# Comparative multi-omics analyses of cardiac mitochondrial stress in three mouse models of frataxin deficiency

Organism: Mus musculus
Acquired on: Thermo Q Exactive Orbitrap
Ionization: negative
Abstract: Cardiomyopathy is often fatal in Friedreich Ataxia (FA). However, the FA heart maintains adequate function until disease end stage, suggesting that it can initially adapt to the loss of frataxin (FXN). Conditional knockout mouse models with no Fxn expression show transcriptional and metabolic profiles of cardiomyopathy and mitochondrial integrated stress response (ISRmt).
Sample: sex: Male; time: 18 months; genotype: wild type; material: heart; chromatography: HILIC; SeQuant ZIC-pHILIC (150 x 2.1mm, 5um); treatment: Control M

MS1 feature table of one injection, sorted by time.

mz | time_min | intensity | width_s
253.144 | 2.44 | 2.8e4 | 20
303.037 | 2.44 | 1.7e4 | 25
225.007 | 2.44 | 1.5e4 | 5
185.118 | 2.46 | 7.6e4 | 10
121.041 | 2.46 | 3.6e4 | 7
169.123 | 2.46 | 2.4e4 | 16
152.884 | 2.46 | 1.4e4 | 17
184.938 | 2.48 | 2.2e4 | 170
177.905 | 2.48 | 1.8e4 | 57
227.041 | 2.48 | 1.7e4 | 5
151.008 | 2.48 | 1.5e4 | 13
107.956 | 2.48 | 1.3e4 | 12
110.044 | 2.48 | 1.3e4 | 8
96.987 | 2.48 | 1.3e4 | 12
74.962 | 2.50 | 1.6e4 | 154
119.039 | 2.50 | 1.3e4 | 17
144.045 | 2.53 | 1.2e5 | 10
251.088 | 2.53 | 3.2e4 | 8
183.102 | 2.53 | 2.3e4 | 18
140.072 | 2.53 | 1.5e4 | 71
137.892 | 2.53 | 1.4e4 | 12
173.118 | 2.55 | 5.8e4 | 10
137.967 | 2.55 | 1.6e4 | 23
154.026 | 2.57 | 5.0e4 | 48
115.023 | 2.57 | 1.8e4 | 214
136.051 | 2.57 | 1.6e4 | 25
119.039 | 2.57 | 1.6e4 | 5
108.020 | 2.57 | 1.6e4 | 68
159.041 | 2.57 | 1.5e4 | 25
174.019 | 2.57 | 1.5e4 | 36
205.035 | 2.57 | 1.4e4 | 17
131.054 | 2.57 | 1.4e4 | 41
135.003 | 2.57 | 1.3e4 | 9
155.108 | 2.59 | 2.7e4 | 21
108.997 | 2.59 | 2.3e4 | 168
258.080 | 2.59 | 1.9e4 | 17
167.020 | 2.59 | 1.8e4 | 16
171.077 | 2.59 | 1.2e4 | 8
249.077 | 2.61 | 1.9e4 | 12
149.977 | 2.61 | 1.7e4 | 73
297.134 | 2.61 | 1.7e4 | 12
255.088 | 2.61 | 1.6e4 | 13
160.999 | 2.61 | 1.5e4 | 29
166.993 | 2.61 | 1.4e4 | 18
116.043 | 2.61 | 1.4e4 | 5
315.196 | 2.64 | 1.9e4 | 9
195.030 | 2.64 | 1.7e4 | 39
127.999 | 2.64 | 1.2e4 | 10
222.937 | 2.64 | 1.2e4 | 9
244.065 | 2.66 | 5.7e4 | 9
221.082 | 2.66 | 1.5e4 | 7
193.050 | 2.66 | 1.5e4 | 47
119.039 | 2.66 | 1.4e4 | 7
132.057 | 2.66 | 1.4e4 | 17
166.062 | 2.66 | 1.4e4 | 31
150.948 | 2.66 | 1.2e4 | 12
127.034 | 2.66 | 1.2e4 | 20
201.113 | 2.68 | 1.0e5 | 10
497.167 | 2.68 | 3.2e4 | 20
135.056 | 2.68 | 2.0e4 | 67
109.009 | 2.68 | 1.5e4 | 8
149.988 | 2.70 | 8.5e4 | 52
177.092 | 2.70 | 2.0e4 | 47
301.056 | 2.70 | 1.8e4 | 32
119.976 | 2.70 | 1.8e4 | 12
229.035 | 2.70 | 1.5e4 | 12
212.056 | 2.70 | 1.4e4 | 14
82.030 | 2.70 | 1.4e4 | 20
203.046 | 2.70 | 1.4e4 | 102
122.036 | 2.70 | 1.3e4 | 14
140.018 | 2.70 | 1.3e4 | 34
147.946 | 2.70 | 1.3e4 | 20
187.007 | 2.72 | 7.7e4 | 8
288.091 | 2.72 | 4.2e4 | 10
121.041 | 2.72 | 3.6e4 | 32
183.004 | 2.72 | 2.1e4 | 10
153.092 | 2.72 | 1.7e4 | 7
122.061 | 2.72 | 1.4e4 | 39
189.040 | 2.72 | 1.3e4 | 8
96.987 | 2.72 | 1.2e4 | 38
118.030 | 2.74 | 1.4e4 | 39
110.044 | 2.74 | 1.3e4 | 42
160.025 | 2.74 | 1.3e4 | 45
202.091 | 2.77 | 2.2e4 | 5
277.144 | 2.77 | 1.5e4 | 43
128.040 | 2.79 | 1.8e4 | 21
150.004 | 2.79 | 1.5e4 | 9
152.883 | 2.79 | 1.5e4 | 17
119.039 | 2.79 | 1.3e4 | 9
214.988 | 2.81 | 4.2e4 | 9
225.017 | 2.81 | 2.4e4 | 7
154.022 | 2.81 | 1.8e4 | 8
137.010 | 2.81 | 1.7e4 | 71
145.999 | 2.81 | 1.5e4 | 35
146.036 | 2.81 | 1.4e4 | 10
164.046 | 2.81 | 1.2e4 | 22
149.989 | 2.83 | 9.6e4 | 48
109.001 | 2.83 | 4.5e4 | 41
242.007 | 2.83 | 3.4e4 | 8
260.096 | 2.83 | 2.3e4 | 8
128.030 | 2.83 | 2.0e4 | 147
150.044 | 2.83 | 1.9e4 | 9
107.008 | 2.83 | 1.6e4 | 26
154.037 | 2.83 | 1.5e4 | 26
241.574 | 2.85 | 1.9e4 | 14
395.089 | 2.85 | 1.6e4 | 126
195.077 | 2.85 | 1.5e4 | 8
166.062 | 2.85 | 1.5e4 | 32
204.970 | 2.85 | 1.2e4 | 7
236.096 | 2.88 | 4.7e4 | 8
235.046 | 2.88 | 1.6e4 | 66
116.043 | 2.88 | 1.3e4 | 30
159.041 | 2.88 | 1.3e4 | 26
253.144 | 2.90 | 2.5e4 | 7
183.077 | 2.90 | 1.7e4 | 104
125.044 | 2.90 | 1.5e4 | 88
80.975 | 2.90 | 1.5e4 | 12
171.077 | 2.90 | 1.4e4 | 26
205.072 | 2.90 | 1.3e4 | 55
144.992 | 2.92 | 1.2e5 | 7
274.076 | 2.92 | 2.4e4 | 7
215.165 | 2.92 | 1.8e4 | 21
241.072 | 2.94 | 1.2e5 | 18
230.049 | 2.94 | 3.4e4 | 5
234.064 | 2.94 | 3.3e4 | 8
125.097 | 2.94 | 2.8e4 | 7
229.144 | 2.94 | 1.9e4 | 8
166.026 | 2.94 | 1.8e4 | 42
354.134 | 2.94 | 1.8e4 | 8
109.009 | 2.94 | 1.8e4 | 17
186.077 | 2.94 | 1.4e4 | 24
514.284 | 2.96 | 9.3e4 | 11
169.087 | 2.96 | 8.5e4 | 7
188.039 | 2.96 | 6.9e4 | 5
512.268 | 2.96 | 3.3e4 | 5
186.041 | 2.96 | 1.9e4 | 187
211.097 | 2.96 | 1.5e4 | 26
160.999 | 2.96 | 1.2e4 | 52
145.087 | 2.99 | 9.0e4 | 7
185.028 | 2.99 | 5.1e4 | 8
154.026 | 2.99 | 4.4e4 | 68
187.134 | 2.99 | 3.7e4 | 9
177.048 | 2.99 | 2.3e4 | 37
228.160 | 2.99 | 2.0e4 | 7
331.191 | 2.99 | 1.8e4 | 5
390.249 | 2.99 | 1.6e4 | 5
152.071 | 2.99 | 1.6e4 | 30
151.021 | 2.99 | 1.6e4 | 54
232.082 | 2.99 | 1.3e4 | 20
197.082 | 2.99 | 1.3e4 | 8
207.012 | 3.01 | 7.4e4 | 9
149.010 | 3.01 | 2.4e4 | 96
128.040 | 3.01 | 1.8e4 | 17
148.023 | 3.01 | 1.5e4 | 47
151.008 | 3.03 | 1.5e4 | 13
232.065 | 3.05 | 9.1e4 | 15
119.976 | 3.05 | 2.2e4 | 9
121.031 | 3.05 | 1.9e4 | 46
274.962 | 3.10 | 1.5e4 | 26
148.970 | 3.10 | 1.3e4 | 24
181.009 | 3.12 | 4.3e4 | 167
254.013 | 3.12 | 1.8e4 | 20
147.946 | 3.12 | 1.4e4 | 25
114.990 | 3.14 | 1.8e4 | 18
160.061 | 3.14 | 1.6e4 | 140
222.937 | 3.16 | 2.1e4 | 120
128.018 | 3.16 | 1.4e4 | 11
172.991 | 3.18 | 9.2e4 | 17
356.103 | 3.18 | 3.3e4 | 24
197.963 | 3.18 | 3.1e4 | 13
100.986 | 3.18 | 1.8e4 | 66
156.965 | 3.18 | 1.8e4 | 163
199.072 | 3.18 | 1.6e4 | 33
431.047 | 3.18 | 1.4e4 | 28
112.990 | 3.21 | 2.6e4 | 16
204.970 | 3.21 | 1.6e4 | 51
113.989 | 3.23 | 8.0e4 | 25
112.982 | 3.23 | 2.3e4 | 25
174.986 | 3.23 | 1.9e4 | 17
119.039 | 3.23 | 1.5e4 | 25
195.933 | 3.23 | 1.4e4 | 18
193.083 | 3.23 | 1.3e4 | 9
118.030 | 3.23 | 1.3e4 | 29
173.035 | 3.23 | 1.2e4 | 8
336.037 | 3.25 | 7.9e4 | 38
173.994 | 3.25 | 1.8e4 | 25
151.021 | 3.25 | 1.5e4 | 25
112.982 | 3.27 | 2.4e4 | 16
128.040 | 3.27 | 1.7e4 | 26
219.977 | 3.29 | 1.6e4 | 28
194.955 | 3.29 | 1.3e4 | 25
202.014 | 3.31 | 1.5e4 | 18
246.057 | 3.31 | 1.5e4 | 22
145.025 | 3.31 | 1.4e4 | 29
174.077 | 3.34 | 1.3e4 | 22
127.034 | 3.34 | 1.3e4 | 10
220.082 | 3.36 | 1.6e4 | 26
151.008 | 3.36 | 1.5e4 | 12
201.077 | 3.36 | 1.3e4 | 29
160.897 | 3.36 | 1.3e4 | 13
177.055 | 3.36 | 1.2e4 | 8
154.037 | 3.36 | 1.2e4 | 14
109.001 | 3.38 | 3.7e4 | 49
210.054 | 3.38 | 2.2e4 | 20
108.974 | 3.38 | 1.9e4 | 98
119.025 | 3.38 | 1.7e4 | 31
117.075 | 3.38 | 1.3e4 | 43
152.883 | 3.38 | 1.3e4 | 10
112.987 | 3.40 | 5.7e4 | 18
150.044 | 3.45 | 2.2e4 | 21
128.040 | 3.45 | 1.5e4 | 18
109.035 | 3.45 | 1.5e4 | 10
119.039 | 3.45 | 1.5e4 | 9
151.021 | 3.45 | 1.4e4 | 38
116.907 | 3.47 | 2.7e4 | 20
107.956 | 3.47 | 1.3e4 | 46
239.140 | 3.47 | 1.3e4 | 58
187.051 | 3.47 | 1.3e4 | 16
118.904 | 3.49 | 2.7e4 | 21
151.008 | 3.49 | 1.7e4 | 20
209.990 | 3.49 | 1.4e4 | 23
122.036 | 3.49 | 1.3e4 | 22
159.041 | 3.49 | 1.3e4 | 30
149.988 | 3.51 | 8.2e4 | 83
109.001 | 3.51 | 4.1e4 | 42
176.093 | 3.51 | 2.3e4 | 20
119.976 | 3.51 | 1.8e4 | 23
162.982 | 3.51 | 1.8e4 | 119
193.050 | 3.51 | 1.5e4 | 79
177.092 | 3.51 | 1.4e4 | 27
303.037 | 3.53 | 1.7e4 | 52
83.014 | 3.53 | 1.4e4 | 46
195.077 | 3.53 | 1.2e4 | 10
148.023 | 3.55 | 1.5e4 | 26
138.039 | 3.55 | 1.3e4 | 21
116.080 | 3.58 | 1.9e4 | 45
187.015 | 3.58 | 1.7e4 | 106
155.108 | 3.58 | 1.2e4 | 14
141.011 | 3.60 | 1.2e4 | 51
132.900 | 3.62 | 1.9e4 | 39
130.060 | 3.62 | 1.7e4 | 75
171.077 | 3.62 | 1.3e4 | 25
132.057 | 3.62 | 1.3e4 | 17
277.059 | 3.64 | 9.2e4 | 28
208.065 | 3.64 | 2.7e4 | 21
119.039 | 3.64 | 1.4e4 | 16
108.020 | 3.64 | 1.3e4 | 30
179.902 | 3.64 | 1.3e4 | 12
304.078 | 3.66 | 4.6e4 | 28
177.048 | 3.66 | 2.1e4 | 8
128.040 | 3.66 | 1.7e4 | 8
194.955 | 3.66 | 1.3e4 | 10
241.083 | 3.68 | 1.0e5 | 28
301.104 | 3.68 | 6.8e4 | 29
177.905 | 3.68 | 1.8e4 | 76
209.949 | 3.68 | 1.5e4 | 25
113.027 | 3.68 | 1.5e4 | 41
279.056 | 3.71 | 3.1e4 | 25
138.028 | 3.71 | 1.4e4 | 108
178.978 | 3.71 | 1.2e4 | 9
174.023 | 3.73 | 2.7e4 | 26
150.948 | 3.73 | 2.0e4 | 133
148.999 | 3.73 | 1.2e4 | 37
119.039 | 3.75 | 1.5e4 | 29
150.004 | 3.77 | 1.9e4 | 124
177.048 | 3.79 | 2.2e4 | 63
205.035 | 3.79 | 2.0e4 | 146
157.033 | 3.79 | 1.7e4 | 100
170.011 | 3.79 | 1.6e4 | 92
128.040 | 3.79 | 1.5e4 | 12
301.056 | 3.79 | 1.4e4 | 45
164.046 | 3.79 | 1.3e4 | 24
149.989 | 3.82 | 7.5e4 | 84
109.001 | 3.82 | 3.9e4 | 32
98.949 | 3.82 | 3.7e4 | 15
112.987 | 3.82 | 3.5e4 | 110
149.977 | 3.82 | 2.2e4 | 28
121.031 | 3.82 | 1.8e4 | 12
217.035 | 3.82 | 1.7e4 | 99
136.051 | 3.82 | 1.7e4 | 30
151.008 | 3.82 | 1.6e4 | 15
202.014 | 3.82 | 1.4e4 | 11
119.976 | 3.82 | 1.3e4 | 12
125.900 | 3.82 | 1.3e4 | 13
107.008 | 3.82 | 1.2e4 | 13
177.032 | 3.84 | 3.6e4 | 414
160.025 | 3.84 | 1.4e4 | 38
119.031 | 3.84 | 1.3e4 | 18
119.025 | 3.86 | 1.8e4 | 15
121.041 | 3.88 | 4.5e4 | 23
188.986 | 3.88 | 1.8e4 | 12
150.044 | 3.88 | 1.5e4 | 12
173.057 | 3.88 | 1.3e4 | 30
195.030 | 3.90 | 1.4e4 | 13
128.040 | 3.93 | 1.4e4 | 16
107.956 | 3.93 | 1.3e4 | 44
173.035 | 3.93 | 1.2e4 | 9
211.072 | 3.95 | 4.3e4 | 24
202.108 | 3.95 | 2.5e4 | 38
198.041 | 3.95 | 1.9e4 | 119
152.071 | 3.95 | 1.6e4 | 43
152.883 | 3.95 | 1.5e4 | 63
174.019 | 3.95 | 1.2e4 | 19
94.925 | 3.97 | 3.9e4 | 174
147.946 | 3.97 | 1.3e4 | 12
166.993 | 3.97 | 1.2e4 | 39
308.100 | 4.01 | 1.5e4 | 12
160.999 | 4.01 | 1.4e4 | 32
389.291 | 4.01 | 1.3e4 | 84
154.037 | 4.01 | 1.2e4 | 9
145.999 | 4.04 | 1.5e4 | 76
183.102 | 4.04 | 1.3e4 | 19
137.010 | 4.06 | 1.4e4 | 22
154.034 | 4.08 | 1.4e4 | 60
246.057 | 4.08 | 1.3e4 | 19
248.079 | 4.10 | 1.7e4 | 24
163.061 | 4.10 | 1.6e4 | 18
204.924 | 4.10 | 1.4e4 | 41
213.044 | 4.10 | 1.3e4 | 20
206.082 | 4.13 | 1.4e4 | 29
154.025 | 4.15 | 4.7e4 | 20
109.001 | 4.15 | 3.7e4 | 28
125.900 | 4.15 | 1.9e4 | 12
121.031 | 4.15 | 1.5e4 | 9
203.046 | 4.15 | 1.4e4 | 41
212.056 | 4.15 | 1.4e4 | 22
231.087 | 4.15 | 1.4e4 | 22
195.030 | 4.15 | 1.3e4 | 17
170.011 | 4.15 | 1.3e4 | 29
417.322 | 4.15 | 1.2e4 | 29
159.041 | 4.17 | 1.4e4 | 11
189.040 | 4.17 | 1.3e4 | 40
121.944 | 4.19 | 8.8e4 | 180
128.040 | 4.19 | 1.7e4 | 13
119.039 | 4.19 | 1.6e4 | 30
150.886 | 4.19 | 1.5e4 | 71
140.072 | 4.19 | 1.4e4 | 87
108.020 | 4.21 | 1.2e4 | 15
301.056 | 4.24 | 1.5e4 | 18
138.067 | 4.24 | 1.4e4 | 18
168.989 | 4.24 | 1.2e4 | 16
187.061 | 4.26 | 1.6e4 | 5
178.978 | 4.26 | 1.4e4 | 19
152.071 | 4.26 | 1.4e4 | 21
235.046 | 4.26 | 1.3e4 | 37
132.038 | 4.28 | 1.8e4 | 189
119.976 | 4.28 | 1.7e4 | 16
177.092 | 4.28 | 1.5e4 | 19
151.021 | 4.28 | 1.3e4 | 29
195.933 | 4.30 | 1.7e4 | 88
107.008 | 4.30 | 1.3e4 | 12
82.030 | 4.30 | 1.2e4 | 29
92.928 | 4.35 | 6.5e4 | 171
198.077 | 4.35 | 1.9e4 | 169
264.109 | 4.35 | 1.6e4 | 11
220.082 | 4.35 | 1.5e4 | 32
166.062 | 4.35 | 1.3e4 | 37
156.049 | 4.35 | 1.2e4 | 53
177.048 | 4.37 | 2.4e4 | 44
108.974 | 4.37 | 1.8e4 | 93
119.039 | 4.37 | 1.5e4 | 20
112.012 | 4.37 | 1.5e4 | 50
136.051 | 4.37 | 1.5e4 | 7
165.055 | 4.39 | 2.7e4 | 41
199.061 | 4.39 | 1.3e4 | 16
109.001 | 4.41 | 3.6e4 | 13
232.046 | 4.41 | 1.7e4 | 87
137.010 | 4.41 | 1.3e4 | 12
141.011 | 4.41 | 1.2e4 | 25
148.023 | 4.41 | 1.2e4 | 45
234.098 | 4.43 | 1.2e5 | 38
121.041 | 4.43 | 4.0e4 | 60
109.001 | 4.43 | 3.7e4 | 34
166.025 | 4.43 | 1.7e4 | 100
130.060 | 4.43 | 1.4e4 | 70
169.834 | 4.46 | 3.3e4 | 30
167.837 | 4.46 | 3.3e4 | 32
187.015 | 4.46 | 1.4e4 | 22
160.040 | 4.48 | 4.2e4 | 34
171.831 | 4.48 | 1.5e4 | 17
151.021 | 4.48 | 1.3e4 | 12
146.908 | 4.50 | 6.1e4 | 20
149.945 | 4.50 | 4.7e4 | 25
177.048 | 4.50 | 2.2e4 | 26
112.055 | 4.50 | 1.8e4 | 32
128.040 | 4.50 | 1.7e4 | 12
131.054 | 4.50 | 1.5e4 | 63
189.040 | 4.50 | 1.4e4 | 21
177.092 | 4.50 | 1.3e4 | 15
204.030 | 4.52 | 1.4e5 | 25
125.900 | 4.52 | 9.6e4 | 21
147.946 | 4.52 | 7.1e4 | 20
214.833 | 4.52 | 4.3e4 | 13
203.869 | 4.52 | 4.2e4 | 13
223.798 | 4.52 | 3.8e4 | 20
212.835 | 4.52 | 3.8e4 | 15
205.867 | 4.52 | 3.4e4 | 15
127.897 | 4.52 | 3.3e4 | 21
221.800 | 4.52 | 3.2e4 | 20
132.868 | 4.52 | 2.8e4 | 42
